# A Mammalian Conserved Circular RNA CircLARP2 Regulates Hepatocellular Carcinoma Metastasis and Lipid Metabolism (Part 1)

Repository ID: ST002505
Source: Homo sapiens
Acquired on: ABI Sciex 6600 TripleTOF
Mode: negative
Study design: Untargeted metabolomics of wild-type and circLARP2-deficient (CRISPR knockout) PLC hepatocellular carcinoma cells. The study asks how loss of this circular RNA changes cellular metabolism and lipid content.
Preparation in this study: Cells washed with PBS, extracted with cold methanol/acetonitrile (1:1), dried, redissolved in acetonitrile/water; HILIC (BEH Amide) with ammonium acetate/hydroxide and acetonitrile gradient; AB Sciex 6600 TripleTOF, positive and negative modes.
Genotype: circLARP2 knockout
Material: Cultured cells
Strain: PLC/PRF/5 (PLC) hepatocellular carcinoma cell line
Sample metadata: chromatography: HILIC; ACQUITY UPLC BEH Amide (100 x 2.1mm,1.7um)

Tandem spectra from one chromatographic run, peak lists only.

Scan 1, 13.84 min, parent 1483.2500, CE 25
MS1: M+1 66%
strong (>30%): 346.900 607.494 799.679 800.674

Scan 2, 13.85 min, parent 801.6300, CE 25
strong (>30%): 78.958 168.043
medium (5-30%): 122.985 169.047 170.047

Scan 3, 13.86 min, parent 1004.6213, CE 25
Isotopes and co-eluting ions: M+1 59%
strong (>30%): 267.970
medium (5-30%): 78.958 184.159 218.816 315.055 440.025 500.683 660.360 898.593

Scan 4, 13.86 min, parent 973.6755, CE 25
strong (>30%): 89.024 101.024 113.024 119.034 158.978 179.056 649.639
medium (5-30%): 85.029 87.008 95.013 97.029 102.027 114.027 115.920 120.038 130.983 131.034 143.034 144.038 161.045 180.059 216.249 367.360 648.631 793.673 811.688
weak (<5%): 90.027 149.045 221.067 368.361 589.898 867.654

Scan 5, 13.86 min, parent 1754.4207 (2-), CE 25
strong (>30%): 799.671 800.678
medium (5-30%): 105.051 195.408 260.423 301.949 633.984 706.459 972.748 1414.096

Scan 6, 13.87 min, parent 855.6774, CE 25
strong (>30%): 281.249 282.253 366.348
medium (5-30%): 253.219 281.282 364.332 365.344 855.671
weak (<5%): 431.043 564.157

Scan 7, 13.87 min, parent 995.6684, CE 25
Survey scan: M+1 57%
strong (>30%): 112.985
medium (5-30%): 180.973 799.670

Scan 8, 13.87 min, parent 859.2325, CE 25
strong (>30%): 799.673
medium (5-30%): 168.043
weak (<5%): 78.958

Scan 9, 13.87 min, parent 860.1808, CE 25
strong (>30%): 168.043 799.673 800.676
medium (5-30%): 78.958

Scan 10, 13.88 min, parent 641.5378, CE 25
strong (>30%): 94.356 109.046 122.989 252.578

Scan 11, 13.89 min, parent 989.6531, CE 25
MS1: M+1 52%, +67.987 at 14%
strong (>30%): 174.956
medium (5-30%): 146.961

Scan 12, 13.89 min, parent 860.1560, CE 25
strong (>30%): 168.043 799.673 800.677
medium (5-30%): 78.958

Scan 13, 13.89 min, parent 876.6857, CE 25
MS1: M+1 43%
strong (>30%): 799.673
medium (5-30%): 168.043 301.900 472.346 563.259 876.679

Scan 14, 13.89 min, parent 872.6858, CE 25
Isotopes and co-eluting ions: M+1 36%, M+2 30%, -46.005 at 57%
strong (>30%): 89.024 101.024 119.035 152.996 279.235 281.250 367.359 503.353 646.617 785.609 812.671 826.683
medium (5-30%): 78.054 78.958 112.985 113.024 179.056 197.169 307.267 335.298 342.105 363.330 417.247 469.082 521.364

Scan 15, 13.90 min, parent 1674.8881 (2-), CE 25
strong (>30%): 799.673 800.677
medium (5-30%): 859.693

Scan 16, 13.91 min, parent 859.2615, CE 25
strong (>30%): 799.673
medium (5-30%): 168.043
weak (<5%): 78.958

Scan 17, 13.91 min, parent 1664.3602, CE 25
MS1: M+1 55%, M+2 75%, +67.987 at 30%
strong (>30%): 799.673
medium (5-30%): 78.958 800.672

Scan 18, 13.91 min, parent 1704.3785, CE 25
strong (>30%): 799.674 800.678
medium (5-30%): 78.958 82.302 90.984 111.009 112.489 168.044 170.090 253.219 265.813 362.581 406.608 433.326 486.572 782.039

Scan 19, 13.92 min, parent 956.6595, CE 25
strong (>30%): 112.985
medium (5-30%): 217.804 487.874 755.008 763.385 937.699

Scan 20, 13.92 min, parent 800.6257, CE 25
strong (>30%): 78.958 168.043
medium (5-30%): 169.047
weak (<5%): 122.985

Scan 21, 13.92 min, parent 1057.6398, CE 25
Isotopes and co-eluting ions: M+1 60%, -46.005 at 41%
strong (>30%): 174.956
medium (5-30%): 146.961 242.944
weak (<5%): 281.250

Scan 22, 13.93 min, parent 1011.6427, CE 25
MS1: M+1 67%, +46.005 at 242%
strong (>30%): 112.985
medium (5-30%): 268.911 474.242 799.671

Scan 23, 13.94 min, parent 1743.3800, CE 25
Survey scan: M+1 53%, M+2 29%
strong (>30%): 112.985
medium (5-30%): 799.673 800.675

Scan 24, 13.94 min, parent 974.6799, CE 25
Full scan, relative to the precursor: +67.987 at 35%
strong (>30%): 130.983 158.977 159.979
medium (5-30%): 89.024 115.920 131.984 224.212 741.586

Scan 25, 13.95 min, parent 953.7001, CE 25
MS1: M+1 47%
strong (>30%): 112.985
medium (5-30%): 247.237 253.219 415.721 519.855 825.689

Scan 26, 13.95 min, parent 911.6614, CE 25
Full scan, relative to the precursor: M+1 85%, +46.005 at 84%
strong (>30%): 96.959
medium (5-30%): 78.958 96.968 851.703
weak (<5%): 618.325

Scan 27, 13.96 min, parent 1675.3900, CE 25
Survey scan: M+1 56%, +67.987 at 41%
strong (>30%): 799.673 800.677
medium (5-30%): 78.958 168.043

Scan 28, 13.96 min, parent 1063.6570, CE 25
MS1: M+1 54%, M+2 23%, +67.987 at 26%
strong (>30%): 112.985
medium (5-30%): 180.973 248.961

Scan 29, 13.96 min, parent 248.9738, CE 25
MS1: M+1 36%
strong (>30%): 248.974
medium (5-30%): 112.985

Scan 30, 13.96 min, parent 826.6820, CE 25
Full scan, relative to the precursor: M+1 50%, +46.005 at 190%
strong (>30%): 281.250 826.687
medium (5-30%): 78.958 89.024 101.024 113.024 119.034 168.043 179.056 309.283 365.343 646.617 664.626
weak (<5%): 92.870 143.034 161.045 169.046 280.265 301.949 335.302 337.312 337.352 371.228 377.965 383.355 394.364 408.384

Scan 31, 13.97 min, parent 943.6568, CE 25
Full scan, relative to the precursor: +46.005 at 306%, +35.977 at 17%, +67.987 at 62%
strong (>30%): 128.959 799.674
medium (5-30%): 102.957 129.018 173.813 581.169

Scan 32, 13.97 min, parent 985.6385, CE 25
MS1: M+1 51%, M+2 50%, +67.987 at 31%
strong (>30%): 102.956
medium (5-30%): 112.985 170.945 301.907 360.300 460.662 494.847 799.673

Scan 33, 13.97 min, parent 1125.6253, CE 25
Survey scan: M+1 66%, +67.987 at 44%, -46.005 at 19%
strong (>30%): 174.956 242.944
medium (5-30%): 146.961 310.932
weak (<5%): 311.167

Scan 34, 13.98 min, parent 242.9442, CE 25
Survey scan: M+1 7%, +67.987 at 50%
strong (>30%): 174.956
medium (5-30%): 146.961

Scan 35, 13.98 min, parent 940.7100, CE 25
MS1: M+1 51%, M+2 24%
strong (>30%): 112.985 279.234 281.250 391.358 880.683
medium (5-30%): 286.927 307.265 321.243 335.298 358.994 363.330 393.376

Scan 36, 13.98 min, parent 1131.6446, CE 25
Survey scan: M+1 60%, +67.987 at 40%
strong (>30%): 112.985
medium (5-30%): 180.973 248.961
weak (<5%): 282.881 316.947 578.623 810.641 876.807 1029.828

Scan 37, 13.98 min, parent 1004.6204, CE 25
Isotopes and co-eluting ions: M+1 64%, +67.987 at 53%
strong (>30%): 267.969
medium (5-30%): 139.121 207.041 223.978 559.577 611.526 660.363 672.127

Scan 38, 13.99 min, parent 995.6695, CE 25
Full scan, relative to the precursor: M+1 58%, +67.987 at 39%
strong (>30%): 112.985
medium (5-30%): 180.973 799.674

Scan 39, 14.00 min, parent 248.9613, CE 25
strong (>30%): 112.985

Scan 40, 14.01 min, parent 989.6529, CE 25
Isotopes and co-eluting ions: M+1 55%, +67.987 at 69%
strong (>30%): 174.956
medium (5-30%): 146.961
